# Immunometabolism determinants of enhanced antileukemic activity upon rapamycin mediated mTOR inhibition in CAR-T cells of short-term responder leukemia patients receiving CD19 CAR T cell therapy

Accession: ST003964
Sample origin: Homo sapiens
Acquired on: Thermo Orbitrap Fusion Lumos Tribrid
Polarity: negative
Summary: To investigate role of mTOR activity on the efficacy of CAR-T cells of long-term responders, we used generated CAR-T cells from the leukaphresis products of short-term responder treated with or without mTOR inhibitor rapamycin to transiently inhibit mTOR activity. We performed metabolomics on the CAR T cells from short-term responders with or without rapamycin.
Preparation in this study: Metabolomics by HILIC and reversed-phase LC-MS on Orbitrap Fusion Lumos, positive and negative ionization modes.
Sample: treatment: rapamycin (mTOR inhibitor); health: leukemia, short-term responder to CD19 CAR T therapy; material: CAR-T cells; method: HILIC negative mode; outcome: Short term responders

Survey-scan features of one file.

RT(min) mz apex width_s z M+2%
14.80 132.868 2.5e5 11 - -
14.80 223.020 6.9e4 123 - -
14.81 101.024 2.4e5 3 - -
14.82 159.066 4.9e4 115 - -
14.84 292.946 4.6e4 109 - -
14.85 96.976 1.4e5 3 - -
14.86 101.024 2.3e5 5 - -
14.88 122.025 7.7e4 111 - -
14.88 269.212 4.6e4 55 - -
14.89 138.020 1.4e5 105 - -
14.89 339.200 8.6e4 51 - -
14.89 286.898 6.2e4 81 - -
14.90 75.009 4.8e5 143 - -
14.90 129.056 2.5e5 24 - -
14.90 132.868 2.4e5 4 - -
14.90 87.009 2.2e5 43 - -
14.90 171.103 1.4e5 150 - -
14.90 117.056 7.1e4 143 - -
14.90 122.033 5.3e4 145 - -
14.91 210.931 1.4e5 36 - -
14.92 243.010 5.5e4 34 - -
14.93 121.030 3.0e5 53 - -
14.93 101.024 2.4e5 4 - -
14.93 325.184 2.0e5 117 1 -
14.93 103.040 1.1e5 146 - -
14.93 173.958 7.1e4 107 - -
14.93 185.118 6.5e4 118 - -
14.93 165.041 6.3e4 25 - -
14.93 236.105 5.8e4 27 - -
14.93 213.150 4.6e4 98 - -
14.94 299.006 2.0e5 70 - -
14.94 239.060 9.0e4 37 - -
14.94 113.024 6.1e4 115 - -
14.94 131.071 5.6e4 144 - -
14.94 381.009 5.4e4 64 - -
14.94 202.987 5.1e4 86 - -
14.94 358.944 4.9e4 103 - -
14.94 116.972 4.5e4 38 - -
14.94 273.891 4.4e4 31 - -
14.95 293.176 3.1e5 109 1 -
14.95 232.925 3.0e5 104 - -
14.95 127.001 1.2e5 57 - -
14.95 174.954 1.0e5 105 - -
14.95 221.155 5.8e4 51 - -
14.95 352.928 5.2e4 64 - -
14.95 309.171 5.0e4 105 - -
14.96 143.071 1.4e5 151 - -
14.96 374.992 8.2e4 68 - -
14.96 160.842 7.3e4 3 - -
14.96 162.839 7.2e4 3 - -
14.97 98.972 9.1e4 36 - -
14.97 136.863 8.6e4 46 - -
14.97 223.028 7.5e4 35 - -
14.97 286.912 4.6e4 18 - -
14.97 155.002 6.0e5 12 - -
14.97 208.935 3.1e5 36 - -
14.97 132.868 2.6e5 4 - -
14.97 276.941 1.4e5 87 - -
14.97 154.947 1.1e5 110 - -
14.97 234.921 6.5e4 95 - -
14.97 235.954 5.1e4 32 - -
14.97 233.924 4.9e4 54 - -
14.97 292.892 4.5e4 28 - -
14.98 115.040 3.6e5 77 - -
14.98 157.087 1.2e5 148 - -
14.99 101.024 2.7e5 4 - -
15.01 88.004 9.1e4 14 - -
15.02 138.031 7.9e4 3 - -
15.05 100.004 1.2e5 15 - -
15.05 90.020 9.8e4 12 - -
15.06 85.004 4.1e5 15 1 -
15.06 117.019 3.4e5 13 - -
15.06 72.993 3.0e5 21 1 -
15.06 99.028 9.0e4 16 - -
15.06 132.030 7.6e4 13 - -
15.06 127.015 4.4e4 15 - -
15.10 87.020 4.7e4 21 - -
15.10 208.984 4.8e4 16 - -
15.13 100.999 4.7e4 13 - -
15.14 84.009 3.2e5 19 - -
15.14 102.020 2.1e5 15 - -
15.14 114.020 2.0e5 15 - -
15.14 116.035 1.6e5 20 - -
15.14 141.031 9.5e4 15 - -
15.14 96.960 8.9e4 10 - -
15.14 112.004 6.2e4 13 - -
15.14 126.020 5.4e4 20 - -
15.14 129.031 5.4e4 16 - -
15.14 115.015 5.0e4 15 - -
15.15 90.010 2.5e5 13 1 -
15.15 153.031 5.6e4 15 - -
15.15 80.002 5.2e4 13 - -
15.17 155.046 1.2e5 20 - -
15.25 194.946 1.6e5 11 - -
15.25 314.906 6.6e4 12 - -
15.28 107.025 6.4e5 4 1 3
15.28 82.030 5.8e5 5 1 26
15.28 134.036 5.1e5 4 1 3
15.28 90.010 4.2e5 3 - -
15.28 108.020 4.1e5 4 1 -
15.28 125.036 4.1e5 4 1 -
15.28 99.020 3.9e5 5 - -
15.28 86.025 3.8e5 20 - -
15.28 121.041 3.7e5 4 1 12
15.28 111.020 3.5e5 4 1 -
15.28 93.009 3.3e5 4 - -
15.28 113.036 3.0e5 20 - -
15.28 137.036 2.8e5 4 1 -
15.28 96.009 2.7e5 4 - -
15.28 139.051 2.4e5 5 - -
15.28 131.036 2.1e5 4 - -
15.28 120.020 2.0e5 4 - -
15.28 119.025 2.0e5 4 - -
15.28 140.047 1.9e5 5 - -
15.28 164.046 1.9e5 4 - -
15.28 74.025 1.8e5 18 - -
15.28 127.051 1.8e5 5 - -
15.28 123.020 1.5e5 4 - -
15.28 169.062 1.5e5 5 - -
15.28 89.015 1.5e5 4 - -
15.28 98.036 1.4e5 5 - -
15.28 133.041 1.4e5 4 - -
15.28 112.040 1.3e5 4 - -
15.28 138.031 1.3e5 4 - -
15.28 110.025 1.3e5 4 - -
15.28 161.047 1.3e5 4 - -
15.28 146.036 1.3e5 4 - -
15.28 151.051 1.2e5 5 - -
15.28 126.031 1.1e5 4 - -
15.28 150.031 1.1e5 4 - -
15.28 97.004 9.9e4 4 - -
15.28 128.035 9.7e4 21 - -
15.28 173.047 9.1e4 4 - -
15.28 100.040 8.9e4 6 - -
15.28 191.057 8.7e4 4 - -
15.28 79.030 7.8e4 4 - -
15.28 101.036 7.8e4 17 - -
15.28 135.020 7.7e4 5 - -
15.28 176.046 7.7e4 4 - -
15.28 80.002 7.4e4 3 - -
15.28 121.029 7.3e4 10 - -
15.28 94.005 7.3e4 3 - -
15.28 149.036 6.9e4 4 - -
15.28 96.057 6.1e4 6 - -
15.28 84.020 6.0e4 5 - -
15.28 132.020 6.0e4 4 - -
15.28 124.015 5.9e4 3 - -
15.28 167.046 5.7e4 5 - -
15.28 159.031 5.7e4 4 - -
15.28 103.018 5.6e4 3 - -
15.28 137.047 5.6e4 4 - -
15.28 85.041 5.6e4 4 - -
15.28 182.057 5.5e4 4 - -
15.28 94.041 5.4e4 4 - -
15.28 162.031 5.1e4 4 - -
15.28 72.009 5.1e4 21 - -
15.28 100.999 5.0e4 3 - -
15.28 194.057 4.8e4 4 - -
15.28 118.005 4.3e4 4 - -
15.28 168.041 4.3e4 4 - -
15.29 97.041 6.3e5 5 1 -
15.29 136.052 5.4e5 4 1 -
15.29 148.052 5.3e5 4 1 -
15.29 124.052 4.7e5 5 1 5
15.29 130.041 4.1e5 5 - -
15.29 105.046 4.1e5 5 1 89
15.29 110.036 3.9e5 6 1 -
15.29 107.036 3.8e5 5 - -
15.29 132.057 3.5e5 5 1 -
15.29 145.052 3.4e5 5 1 11
15.29 120.057 3.0e5 5 1 -
15.29 118.041 2.9e5 5 1 -
15.29 123.056 2.6e5 6 1 10
15.29 163.063 2.5e5 5 1 11
15.29 116.025 2.3e5 4 - -
15.29 150.067 2.2e5 5 - -
15.29 152.047 2.0e5 4 - -
15.29 175.062 1.9e5 4 1 -
15.29 104.025 1.7e5 4 - -
15.29 115.051 1.7e5 5 - -
15.29 162.067 1.6e5 5 1 12
15.29 157.052 1.6e5 5 - -
15.29 166.062 1.5e5 5 - -
15.29 138.067 1.5e5 5 - -
15.29 160.052 1.5e5 4 - -
15.29 149.047 1.4e5 4 - -
15.29 81.046 1.4e5 4 - -
15.29 171.067 1.3e5 5 - -
15.29 178.062 1.3e5 5 - -
15.29 187.063 1.2e5 4 - -
15.29 189.078 1.2e5 5 - -
15.29 205.073 1.2e5 5 - -
15.29 154.062 1.1e5 5 - -
15.29 147.068 1.0e5 5 - -
15.29 135.056 1.0e5 4 - -
15.29 177.078 8.9e4 5 - -
15.29 82.041 8.8e4 6 - -
15.29 179.057 8.7e4 4 - -
15.29 193.073 8.3e4 5 - -
15.29 111.056 7.9e4 4 - -
